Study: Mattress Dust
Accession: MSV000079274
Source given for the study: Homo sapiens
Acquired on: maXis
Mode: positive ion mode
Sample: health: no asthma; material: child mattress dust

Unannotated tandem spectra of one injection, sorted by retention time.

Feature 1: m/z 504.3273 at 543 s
     mass  Relative
-------------------
 133.0889         4
 144.0741         3
 166.0979         3
 177.1111         4
 289.1641         4
 377.2148         5
 421.2365         3
 501.3163         5
 501.8209         4
 504.3255       100

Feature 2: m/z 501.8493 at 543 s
     mass  Relative
-------------------
 133.0847        54
 144.0757       100
 166.0893        33
 177.1144        63
 333.1852        39
 377.2162        67

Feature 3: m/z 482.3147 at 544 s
     mass  Relative
-------------------
 133.0887         8
 144.0745         7
 166.0900         4
 333.1883         7
 377.2142         6
 419.2279         4
 479.7993         4
 482.3140       100

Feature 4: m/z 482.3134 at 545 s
     mass  Relative
-------------------
 133.0841         5
 144.0779         4
 177.1100         4
 188.0988         3
 419.2165         3
 479.3012         3
 479.7986         4
 482.3121       100

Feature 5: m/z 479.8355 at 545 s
     mass  Relative
-------------------
 133.0846        67
 144.0766        51
 166.0856        59
 177.1096       100

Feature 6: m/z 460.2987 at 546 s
     mass  Relative
-------------------
 457.3474         5
 458.2984         6
 460.2992       100

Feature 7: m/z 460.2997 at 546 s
     mass  Relative
-------------------
 133.0848         5
 177.1084        10
 289.1554         6
 377.2120         7
 457.2878         5
 457.7914         6
 460.2996       100

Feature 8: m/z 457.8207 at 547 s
     mass  Relative
-------------------
 133.0874       100
 144.0739        58
 177.1132        48
 207.0560        38

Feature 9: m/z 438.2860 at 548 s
     mass  Relative
-------------------
 435.7812        19
 436.2816        16
 438.2858       100

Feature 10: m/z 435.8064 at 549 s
     mass  Relative
-------------------
 133.0860        64
 166.0872        78
 240.1011       100

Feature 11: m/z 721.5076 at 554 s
     mass  Relative
-------------------
 188.0968         1
 721.5065       100

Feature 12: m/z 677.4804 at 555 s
     mass  Relative
-------------------
 677.4809       100
 677.6508         1
